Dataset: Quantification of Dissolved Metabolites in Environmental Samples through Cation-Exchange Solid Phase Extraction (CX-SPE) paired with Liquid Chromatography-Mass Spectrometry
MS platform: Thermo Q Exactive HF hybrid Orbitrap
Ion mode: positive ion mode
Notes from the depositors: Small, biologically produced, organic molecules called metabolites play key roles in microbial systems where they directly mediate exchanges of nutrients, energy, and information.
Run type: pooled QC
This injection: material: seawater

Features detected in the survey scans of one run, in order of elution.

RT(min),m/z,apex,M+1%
2.31,193.095,9.7e4,-
2.31,336.147,9.6e4,-
2.31,421.200,9.5e4,-
2.31,505.222,8.1e4,-
2.31,656.254,7.9e4,-
2.31,578.275,7.4e4,-
2.31,230.248,7.1e4,-
2.31,268.155,7.0e4,-
2.31,233.186,6.7e4,-
2.31,396.169,6.6e4,-
2.31,119.061,6.3e4,-
2.31,192.096,6.2e4,-
2.31,229.118,6.0e4,-
2.31,157.097,5.6e4,-
2.31,439.210,5.1e4,-
2.31,425.179,4.8e4,-
2.31,506.206,4.6e4,-
2.31,112.062,3.9e4,-
2.31,315.301,3.9e4,-
2.31,120.056,3.5e4,-
2.32,127.073,1.2e5,-
2.32,212.033,1.2e5,-
2.32,271.152,1.1e5,-
2.32,245.113,3.0e4,-
2.34,467.147,4.2e4,-
2.34,550.709,3.0e4,-
2.34,505.120,2.8e4,-
2.34,144.081,2.6e4,-
2.35,422.184,1.1e5,-
2.35,420.121,9.1e4,-
2.35,339.621,8.1e4,46
2.35,329.280,5.0e4,-
2.35,438.179,4.2e4,-
2.35,613.246,3.3e4,-
2.35,155.087,2.8e4,-
2.35,136.971,2.8e4,-
2.35,115.095,2.3e4,-
2.37,503.124,7.6e4,-
2.37,166.975,6.6e4,-
2.37,134.118,3.2e4,-
2.37,331.202,2.4e4,-
2.37,406.057,2.0e4,-
2.39,126.078,3.9e4,-
2.39,657.255,2.2e4,-
2.39,73.066,2.1e4,-
2.40,391.190,3.4e4,-
2.40,258.170,2.9e4,-
2.40,121.076,2.4e4,-
2.40,212.165,2.2e4,-
2.42,108.056,1.8e4,-
2.43,256.059,5.7e4,-
2.45,280.121,4.3e4,-
2.45,474.145,3.0e4,-
2.45,141.114,2.4e4,-
2.46,144.928,3.0e4,-
2.46,251.223,2.2e4,-
2.46,506.040,2.1e4,-
2.49,220.169,1.8e4,-
2.49,255.207,1.6e4,-
2.51,252.138,2.9e4,-
2.51,275.104,2.1e4,-
2.51,73.085,1.9e4,-
2.51,246.134,1.9e4,-
2.51,319.055,1.8e4,-
2.51,113.084,1.7e4,-
2.53,294.033,4.0e4,-
2.53,261.160,2.3e4,-
2.53,175.098,2.2e4,-
2.53,211.108,2.0e4,-
2.54,298.176,2.2e4,-
2.54,256.176,1.9e4,-
2.56,313.143,2.7e4,-
2.59,179.118,3.0e4,-
2.59,211.297,2.6e4,-
2.59,193.002,2.5e4,-
2.61,105.045,1.3e5,-
2.61,411.261,2.5e4,-
2.62,314.018,2.0e4,-
2.64,292.036,9.3e4,-
2.64,540.535,3.3e4,-
2.64,138.969,2.3e4,-
2.64,464.993,1.9e4,-
2.64,335.978,1.8e4,-
2.65,89.072,1.3e5,-
2.65,310.045,1.1e5,-
2.65,194.129,2.0e4,-
2.67,253.191,9.7e4,-
2.67,178.058,3.4e4,-
2.67,288.144,2.2e4,-
2.67,371.229,2.0e4,-
2.67,708.512,1.7e4,-
2.68,449.338,3.6e4,-
2.68,298.176,2.3e4,-
2.68,235.108,1.9e4,-
2.70,214.050,3.2e4,-
2.70,180.160,3.1e4,-
2.70,506.039,2.1e4,-
2.70,227.706,1.9e4,-
2.72,245.079,2.6e4,-
2.72,91.042,2.1e4,-
2.72,185.129,1.9e4,-
2.72,358.162,1.8e4,-
2.72,493.327,1.7e4,-
2.73,141.037,2.7e4,-
2.75,339.265,3.0e4,-
2.75,234.185,2.3e4,-
2.75,212.164,2.0e4,-
2.75,152.118,1.8e4,-
2.76,345.181,2.1e4,-
2.76,406.057,2.0e4,-
2.76,294.134,2.0e4,-
2.78,116.107,1.2e5,-
2.78,186.185,3.3e4,-
2.78,355.102,2.2e4,-
2.78,319.055,2.1e4,-
2.78,318.300,1.8e4,-
2.78,137.071,1.8e4,-
2.78,416.215,1.8e4,-
2.78,161.096,1.8e4,-
2.79,406.204,2.6e4,-
2.79,144.081,2.5e4,-
2.79,484.058,2.4e4,-
2.79,178.986,2.2e4,-
2.79,151.033,2.1e4,-
2.79,86.097,1.8e4,-
2.79,265.191,1.7e4,-
2.81,137.107,3.1e4,-
2.81,78.956,2.3e4,-
2.81,230.118,1.9e4,-
2.82,132.056,2.3e4,-
2.82,344.228,2.2e4,-
2.82,180.113,2.0e4,-
2.86,586.138,5.8e4,-
2.86,101.108,2.7e4,-
2.86,143.118,2.4e4,-
2.86,299.160,2.1e4,-
2.87,416.021,9.8e4,-
2.87,192.888,5.2e4,-
2.87,191.018,5.2e4,-
2.87,194.887,4.4e4,-
2.87,121.966,4.4e4,-
2.87,359.966,4.0e4,-
2.87,358.234,3.1e4,-
2.87,303.945,3.1e4,-
2.87,622.941,2.6e4,-
2.87,206.046,2.4e4,-
2.87,121.029,2.1e4,-
2.87,148.112,1.9e4,-
2.89,372.961,1.5e5,-
2.89,399.972,1.4e5,-
2.89,267.968,1.3e5,-
2.89,189.020,1.2e5,-
2.89,339.874,1.2e5,-
2.89,397.032,1.1e5,-
2.89,326.844,9.8e4,-
2.89,517.949,9.5e4,-
2.89,103.956,9.3e4,-
2.89,181.033,9.3e4,-
2.89,464.993,9.0e4,-
2.89,384.978,8.6e4,-
2.89,398.994,8.5e4,-
2.89,444.867,8.3e4,-
2.89,343.870,8.0e4,-
2.89,151.012,7.9e4,-
2.89,466.991,7.7e4,-
2.89,357.967,7.4e4,-
2.89,680.995,6.9e4,-
2.89,544.960,6.1e4,-
2.89,429.279,6.1e4,-
2.89,277.953,5.7e4,-
2.89,209.102,5.6e4,-
2.89,241.133,5.3e4,-
2.89,152.949,5.2e4,-
2.89,237.946,5.1e4,-
2.89,315.043,4.7e4,-
2.89,339.921,4.7e4,-
2.89,105.954,4.7e4,-
2.89,279.951,4.6e4,-
2.89,239.945,4.5e4,-
2.89,400.992,4.5e4,-
2.89,418.019,4.4e4,-
2.89,620.943,4.2e4,-
2.89,460.270,4.1e4,-
2.89,219.899,4.0e4,-
2.89,297.049,3.6e4,-
2.89,386.977,3.3e4,-
2.89,445.030,3.2e4,-
2.89,212.898,3.1e4,-
2.89,221.897,3.1e4,-
2.89,456.885,3.1e4,-
2.89,461.894,3.0e4,-
2.89,145.979,3.0e4,-
2.89,458.883,2.7e4,-
2.89,348.900,2.7e4,-
2.89,312.910,2.6e4,-
2.89,298.176,2.6e4,-
2.89,130.967,2.4e4,-
2.89,555.923,2.4e4,-
2.89,207.124,2.1e4,-
2.89,300.202,1.9e4,-
